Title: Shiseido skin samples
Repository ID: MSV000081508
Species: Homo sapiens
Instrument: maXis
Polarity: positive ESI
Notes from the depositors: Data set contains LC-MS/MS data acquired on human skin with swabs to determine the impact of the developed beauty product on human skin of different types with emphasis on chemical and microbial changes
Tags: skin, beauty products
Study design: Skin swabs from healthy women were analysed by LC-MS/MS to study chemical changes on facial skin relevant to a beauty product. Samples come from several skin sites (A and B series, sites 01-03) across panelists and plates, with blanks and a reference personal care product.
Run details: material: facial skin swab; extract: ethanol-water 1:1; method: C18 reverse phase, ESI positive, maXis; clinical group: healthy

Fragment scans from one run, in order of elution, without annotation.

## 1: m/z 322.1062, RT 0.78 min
322.107/100%
207.034/34%
224.032/20%
232.057/19%
220.042/17%
86.954/16%
117.973/16%
184.002/14%
223.031/14%
118.943/13%

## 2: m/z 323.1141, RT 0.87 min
323.115/100%
207.027/66%
205.015/18%
148.990/17%
224.035/16%
205.033/11%
187.005/11%
189.125/10%
171.121/8%
166.996/8%

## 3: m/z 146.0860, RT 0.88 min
146.087/100%
117.019/22%
136.054/19%
122.024/17%
117.041/12%

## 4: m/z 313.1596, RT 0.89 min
293.154/100%
294.156/19%
139.033/9%
235.113/8%
179.064/7%
177.067/5%
195.080/5%
313.162/5%
119.025/5%
197.029/4%

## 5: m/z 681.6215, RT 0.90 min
547.532/100%
154.075/98%
307.143/34%
548.035/19%
556.533/17%
614.579/13%
191.061/11%
173.050/9%
557.038/7%
548.535/5%

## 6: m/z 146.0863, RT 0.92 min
146.087/100%
117.038/58%
117.064/31%
102.064/29%
99.024/23%
100.110/7%

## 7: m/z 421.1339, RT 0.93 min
241.036/100%
305.051/98%
287.040/85%
193.052/59%
211.067/37%
421.138/33%
217.104/28%
259.048/26%
189.043/26%
207.031/24%

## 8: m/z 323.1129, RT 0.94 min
323.116/100%
207.032/51%
208.035/18%
224.033/12%
148.988/10%
187.001/10%
225.036/10%
321.121/10%
189.018/9%
132.104/9%

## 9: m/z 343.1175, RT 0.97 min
307.143/100%
227.035/48%
343.116/32%
209.067/17%
191.053/14%
228.034/11%
157.086/10%
251.071/8%
308.147/8%
103.094/7%

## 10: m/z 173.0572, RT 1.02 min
154.076/100%
173.058/31%
114.043/20%
151.029/19%
87.030/18%
125.053/14%
157.082/13%
169.046/12%
124.977/11%
116.049/10%

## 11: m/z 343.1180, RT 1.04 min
307.144/100%
343.120/35%
227.035/30%
209.024/24%
189.044/18%
209.071/17%
229.032/15%
245.043/12%
341.196/11%
160.100/10%

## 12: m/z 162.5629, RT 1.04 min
130.979/100%
148.993/72%
79.020/56%
133.054/51%
125.987/41%
143.999/41%
133.031/37%
135.102/20%
151.039/9%

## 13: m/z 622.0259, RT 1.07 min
622.028/100%
323.121/45%
507.982/26%
324.122/21%
267.928/18%
226.994/17%
289.996/17%
462.493/17%
540.007/17%
389.157/16%

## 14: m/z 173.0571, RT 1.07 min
154.075/100%
151.028/11%
163.080/7%
116.047/6%
133.018/6%
150.011/5%
133.979/5%
137.091/4%
142.985/4%

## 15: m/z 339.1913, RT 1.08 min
205.097/100%
188.070/84%
189.075/21%
206.100/13%
152.100/7%
207.108/7%
260.951/7%
205.128/6%
118.069/6%
203.073/6%

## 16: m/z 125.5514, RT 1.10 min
114.038/100%
105.038/71%
89.961/63%
99.033/50%
106.962/35%
106.995/13%

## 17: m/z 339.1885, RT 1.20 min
205.097/100%
188.071/55%
291.162/17%
130.066/10%
293.164/10%
135.098/10%
196.096/9%
223.079/7%
206.103/7%
197.045/6%

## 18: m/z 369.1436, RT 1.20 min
323.117/100%
254.052/70%
173.936/62%
323.263/56%
166.999/51%
235.055/48%
334.891/47%
207.029/46%
208.033/46%
221.143/45%

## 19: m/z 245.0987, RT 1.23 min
245.099/100%
176.075/13%
105.045/12%
143.063/11%
238.172/11%
228.159/10%
203.028/7%
133.014/4%
134.082/2%

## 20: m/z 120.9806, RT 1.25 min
84.961/100%
120.981/24%
102.968/19%
102.989/9%
108.892/5%

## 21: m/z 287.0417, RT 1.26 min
154.074/100%
269.160/13%
155.080/7%
209.067/7%
207.117/6%
269.921/6%
261.054/6%
285.130/6%
241.033/6%
145.083/5%

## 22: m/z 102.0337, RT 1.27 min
99.024/100%
97.029/78%
85.028/60%
84.959/40%

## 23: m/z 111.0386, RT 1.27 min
87.006/100%

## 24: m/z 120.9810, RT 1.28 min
120.982/100%
84.962/68%
102.971/63%
88.024/25%
90.950/15%
103.883/5%

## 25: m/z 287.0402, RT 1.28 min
154.077/100%
157.083/33%
269.161/29%
241.037/25%
229.154/13%
145.087/12%
285.274/12%
259.039/12%
101.056/10%
115.007/10%

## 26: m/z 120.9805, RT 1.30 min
120.981/100%
102.971/66%
84.959/51%
112.965/5%

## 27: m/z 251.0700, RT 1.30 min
234.952/100%
223.072/42%
165.031/27%
198.932/22%
124.999/21%
207.045/21%
163.964/18%
235.964/18%
224.077/17%
205.051/17%

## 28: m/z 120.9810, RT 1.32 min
84.959/100%
120.984/89%
102.971/62%
84.981/27%

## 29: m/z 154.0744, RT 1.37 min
154.077/100%
114.045/19%
105.038/18%
136.105/9%
133.014/8%
135.066/7%
125.003/7%
125.053/6%
132.042/6%
134.062/5%

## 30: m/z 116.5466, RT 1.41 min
105.035/100%
116.545/42%
99.001/35%

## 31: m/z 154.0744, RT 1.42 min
154.075/100%
125.053/22%
105.038/8%
134.056/7%
96.036/6%
117.036/6%
125.009/5%
144.026/5%
106.991/5%
136.102/5%

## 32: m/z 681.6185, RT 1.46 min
154.075/100%
547.528/58%
307.142/34%
548.041/32%
510.987/18%
616.083/17%
105.043/15%
173.046/14%
406.963/13%
253.929/13%

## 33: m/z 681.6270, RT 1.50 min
154.073/100%
307.141/68%
547.528/58%
556.534/26%
568.046/22%
364.866/17%
308.143/16%
450.972/15%
548.048/15%
537.968/15%

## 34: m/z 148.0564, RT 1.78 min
148.055/100%
105.040/90%
140.051/65%
96.029/58%
120.976/43%
108.044/41%
115.012/41%
119.002/41%
114.045/12%

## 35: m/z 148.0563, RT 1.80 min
139.051/100%
105.036/96%
114.040/46%
131.975/36%
88.952/31%
126.039/5%

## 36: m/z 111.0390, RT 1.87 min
99.531/100%
90.527/27%
100.206/20%
88.023/8%
95.093/5%

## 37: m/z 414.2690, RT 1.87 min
414.267/100%
264.181/12%
352.235/11%
220.155/8%
202.145/5%
265.180/5%
158.090/3%
353.231/3%
176.126/3%
319.911/3%

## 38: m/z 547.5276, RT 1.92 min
157.084/100%
412.477/54%
171.037/51%
507.381/46%
491.364/45%
417.837/38%
278.879/33%
191.067/33%
133.969/31%
207.056/29%

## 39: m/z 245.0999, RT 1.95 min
245.101/100%
199.027/11%
228.929/9%
123.848/2%
150.179/1%

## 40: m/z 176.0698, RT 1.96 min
176.070/100%
154.056/7%
132.046/5%
101.028/5%
158.958/4%
140.958/3%
115.079/2%
143.001/2%

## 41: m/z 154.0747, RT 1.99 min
154.074/100%
144.037/66%
131.961/44%
133.017/41%
106.989/36%
136.113/34%
103.023/34%
134.061/34%
135.019/31%
125.007/27%

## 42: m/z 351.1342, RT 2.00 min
351.131/100%
219.051/41%
237.066/40%
307.109/27%
215.013/24%
312.083/16%
278.842/16%
263.091/15%
166.088/13%
349.180/13%

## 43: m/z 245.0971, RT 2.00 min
245.099/100%
86.098/19%
235.922/13%
132.025/11%
106.052/10%
199.192/9%
219.069/9%
227.039/9%
134.010/9%
217.026/8%

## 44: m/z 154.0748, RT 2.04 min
154.075/100%
125.057/39%
135.038/35%
132.045/34%
149.987/29%

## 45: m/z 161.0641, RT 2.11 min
161.065/100%
139.050/10%
126.041/6%
117.036/5%
148.060/5%
144.002/4%
100.990/3%
113.040/2%
84.957/2%
87.089/2%

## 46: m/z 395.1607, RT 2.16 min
395.163/100%
263.077/13%
351.132/12%
253.125/9%
189.044/8%
321.116/7%
213.058/7%
304.145/6%
225.063/6%
219.058/6%

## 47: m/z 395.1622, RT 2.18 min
395.165/100%
219.055/15%
351.139/8%
307.108/7%
340.071/5%
393.168/5%
284.852/5%
369.866/5%
263.076/4%
261.167/4%

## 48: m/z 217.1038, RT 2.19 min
217.102/100%
176.071/8%
115.007/5%
192.988/4%
209.085/4%
209.068/4%
158.139/2%
168.931/1%

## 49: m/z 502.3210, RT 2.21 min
502.321/100%
352.231/19%
396.256/12%
308.203/11%
397.254/4%
353.234/4%
246.168/4%
247.166/4%
220.153/3%
202.142/3%

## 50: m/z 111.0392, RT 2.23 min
99.531/100%
108.536/25%
100.127/14%
100.202/8%
99.931/7%
100.247/7%
88.488/4%
105.230/4%

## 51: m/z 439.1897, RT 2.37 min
439.193/100%
437.200/7%
263.075/4%
395.159/4%
289.098/3%
360.671/3%
247.080/3%
338.904/3%
208.055/3%
329.103/2%

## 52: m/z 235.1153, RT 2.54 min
209.068/100%
122.057/95%
207.030/95%
101.059/78%
219.058/72%
208.052/62%
167.051/48%
137.060/48%
147.006/47%
228.955/47%

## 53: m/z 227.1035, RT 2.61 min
227.103/100%
205.090/19%
183.079/15%
161.066/14%
155.036/6%
127.105/5%
162.064/5%
174.076/5%
203.061/5%
204.950/4%

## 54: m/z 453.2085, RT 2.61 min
451.216/100%
410.859/16%
294.996/16%
361.048/16%
319.093/15%
381.847/14%
414.874/13%
451.118/11%
205.041/11%
347.007/11%

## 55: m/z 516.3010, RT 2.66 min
286.136/100%
499.275/98%
516.300/44%
514.277/30%
500.278/28%
507.493/28%
345.158/16%
261.144/14%
513.269/13%
287.146/13%

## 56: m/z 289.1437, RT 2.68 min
289.143/100%
287.136/76%
101.064/17%
161.036/15%
248.123/12%
268.093/11%
133.085/11%
279.139/10%
265.124/10%
89.060/10%

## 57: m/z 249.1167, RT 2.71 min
249.115/100%
227.104/21%
159.081/9%
206.095/6%
183.078/5%
229.994/4%
152.054/3%
175.069/3%
223.071/3%
233.071/3%

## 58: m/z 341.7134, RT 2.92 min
133.085/100%
89.060/83%
177.110/27%
239.147/24%
101.060/24%
305.158/22%
333.202/19%
189.112/17%
173.077/16%
209.071/13%

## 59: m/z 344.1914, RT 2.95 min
89.060/100%
133.085/80%
227.036/47%
305.156/26%
261.128/26%
307.148/21%
173.050/20%
317.150/19%
225.123/17%
209.027/16%

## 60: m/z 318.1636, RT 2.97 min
318.163/100%
316.160/9%
89.052/5%
173.033/4%
316.252/4%
186.082/3%
237.065/3%
279.075/3%
89.079/3%
294.137/3%

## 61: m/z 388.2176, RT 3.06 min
133.086/100%
177.111/59%
89.058/51%
361.186/27%
101.060/25%
310.088/25%
305.160/22%
319.086/20%
121.030/19%
217.114/18%

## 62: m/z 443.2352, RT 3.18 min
443.235/100%
133.086/98%
177.114/32%
145.087/26%
239.148/24%
89.060/23%
89.077/21%
99.049/19%
189.112/15%
441.248/15%

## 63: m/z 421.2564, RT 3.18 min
415.225/100%
133.086/55%
89.060/50%
305.047/47%
177.109/24%
211.064/24%
111.044/22%
412.742/20%
274.143/16%
347.161/16%

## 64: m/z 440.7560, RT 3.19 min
89.061/100%
133.087/72%
195.124/48%
101.058/46%
190.051/44%
406.227/41%
440.757/39%
178.115/31%
259.150/30%
295.174/29%

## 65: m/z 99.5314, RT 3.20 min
97.025/100%
80.991/95%

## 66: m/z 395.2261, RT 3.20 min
89.061/100%
133.086/92%
177.111/84%
221.138/39%
210.122/25%
175.091/22%
144.078/21%
232.125/21%
395.225/19%
384.732/19%

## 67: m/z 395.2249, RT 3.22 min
133.087/100%
134.086/35%
341.208/35%
89.061/30%
298.898/27%
263.038/27%
393.218/27%
270.068/26%
221.133/26%
375.148/25%

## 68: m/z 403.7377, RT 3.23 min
133.086/100%
395.229/64%
307.133/48%
218.112/47%
395.455/46%
227.088/42%
322.115/42%
396.930/41%
401.703/40%
166.085/38%

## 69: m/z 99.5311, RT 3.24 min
88.022/100%
80.992/90%
87.005/66%
97.016/55%

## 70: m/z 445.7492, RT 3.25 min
133.086/100%
437.238/42%
89.059/41%
296.159/41%
311.368/37%
320.961/36%
430.258/34%
255.123/33%
304.153/31%
415.160/30%

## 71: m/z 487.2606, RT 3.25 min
487.261/100%
133.085/19%
177.112/17%
476.278/15%
484.250/15%
481.764/12%
485.252/11%
89.058/8%
484.769/8%
157.080/7%

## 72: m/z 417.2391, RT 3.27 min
133.083/100%
177.110/70%
181.048/45%
175.097/40%
89.064/35%
330.385/33%
232.127/29%
374.190/29%
209.069/27%
303.376/25%

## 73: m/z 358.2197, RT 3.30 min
358.218/100%
227.077/8%
262.909/7%
240.009/7%
323.232/7%
341.243/7%
140.036/6%
333.358/6%
338.907/6%
169.078/6%

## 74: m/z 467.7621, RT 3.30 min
459.247/100%
460.250/78%
329.011/70%
347.166/68%
217.105/65%
243.117/65%
133.089/65%
181.049/52%
292.131/48%
349.185/48%

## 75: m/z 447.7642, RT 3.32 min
133.085/100%
177.111/100%
232.129/58%
439.259/55%
283.178/47%
439.750/37%
276.151/34%
89.059/33%
151.098/29%
275.080/29%

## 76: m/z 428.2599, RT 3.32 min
133.085/100%
177.107/35%
89.057/35%
232.058/30%
131.074/29%
285.968/24%
205.089/23%
113.057/22%
147.102/21%
328.408/20%

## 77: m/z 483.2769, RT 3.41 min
133.085/100%
89.061/60%
177.114/47%
210.118/44%
173.080/24%
283.182/20%
188.098/19%
415.254/19%
232.131/19%
221.132/18%

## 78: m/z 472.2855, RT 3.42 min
133.086/100%
89.060/78%
467.259/40%
177.109/39%
305.166/28%
343.180/26%
90.060/25%
430.028/24%
434.311/22%
133.111/21%

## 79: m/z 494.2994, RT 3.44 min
133.086/100%
177.112/78%
89.061/70%
221.137/20%
134.089/17%
131.070/17%
283.169/16%
284.177/14%
195.127/13%
233.071/11%

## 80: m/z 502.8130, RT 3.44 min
133.086/100%
177.111/46%
89.059/45%
221.141/15%
471.890/14%
166.090/13%
501.261/13%
349.180/12%
102.066/8%
239.147/8%

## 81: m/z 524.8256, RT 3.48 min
133.086/100%
89.059/58%
177.111/30%
327.201/26%
508.925/24%
239.150/23%
221.138/19%
508.584/18%
309.188/17%
188.099/14%

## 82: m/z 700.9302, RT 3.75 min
133.087/100%
177.113/77%
89.059/64%
283.173/40%
245.136/21%
221.133/21%
397.247/18%
254.143/18%
181.052/18%
237.138/16%

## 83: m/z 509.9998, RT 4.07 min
507.498/100%
133.084/34%
177.111/29%
451.481/23%
124.083/20%
221.135/19%
89.060/18%
257.260/14%
508.002/14%
89.073/12%

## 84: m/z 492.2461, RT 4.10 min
446.244/100%
277.094/99%
489.267/27%
447.250/25%
482.659/25%
207.052/24%
465.855/23%
263.889/21%
308.903/21%
161.058/21%

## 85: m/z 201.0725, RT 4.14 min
201.072/100%
119.086/7%
140.953/4%

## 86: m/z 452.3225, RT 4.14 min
170.152/100%
231.144/16%
303.826/15%
176.146/14%
450.332/13%
295.815/13%
221.144/12%
337.061/12%
260.914/10%
107.047/9%

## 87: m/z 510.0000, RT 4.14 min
507.496/100%
498.489/55%
395.481/17%
376.888/16%
438.784/15%
498.996/14%
340.820/13%
357.868/13%
239.997/13%
339.188/13%

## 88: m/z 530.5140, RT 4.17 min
498.496/100%
177.111/95%
519.505/84%
341.819/82%
521.088/81%
527.700/79%
170.972/76%
113.050/74%
528.283/69%
133.087/65%

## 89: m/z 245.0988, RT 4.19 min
245.097/100%
223.117/9%

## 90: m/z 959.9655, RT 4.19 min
957.987/100%
959.971/90%
383.463/43%
943.834/42%
332.128/40%
165.088/39%
636.944/37%
644.737/35%
786.940/34%
439.262/33%

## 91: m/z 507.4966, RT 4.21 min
507.500/100%
498.498/46%
321.664/17%
355.126/13%
175.988/13%
101.057/12%
451.484/12%
498.577/12%
478.952/11%
211.062/11%

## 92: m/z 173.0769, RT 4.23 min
173.079/100%
130.041/18%
138.979/8%
167.961/8%
137.968/6%
147.939/2%

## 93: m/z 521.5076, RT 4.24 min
498.497/100%
507.507/60%
519.291/48%
508.006/37%
498.998/36%
516.517/35%
305.372/33%
395.488/31%
519.338/30%
357.991/29%

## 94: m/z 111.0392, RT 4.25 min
99.011/100%
87.002/92%
91.029/58%
88.025/53%
79.017/47%
97.031/47%
96.011/44%
82.016/40%

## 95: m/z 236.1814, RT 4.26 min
170.129/100%
191.057/56%
125.083/28%
127.082/25%
153.059/21%
171.087/21%
219.051/21%
99.053/21%
209.069/19%
225.061/19%

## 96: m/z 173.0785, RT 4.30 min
173.078/100%
160.108/43%
122.019/23%
88.951/20%
131.974/19%

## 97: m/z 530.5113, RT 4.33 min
89.059/100%
133.087/46%
507.489/44%
177.112/34%
410.803/32%
357.847/29%
195.118/27%
443.322/27%
498.996/27%
332.862/26%

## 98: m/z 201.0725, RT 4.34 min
201.073/100%
97.716/2%

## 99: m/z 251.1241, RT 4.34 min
198.929/100%
85.103/71%
191.937/62%
204.948/62%
248.940/58%
205.198/56%
187.987/55%
127.149/52%
228.965/50%
234.952/50%

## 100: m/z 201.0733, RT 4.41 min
201.074/100%
181.988/10%
182.986/7%
109.856/2%
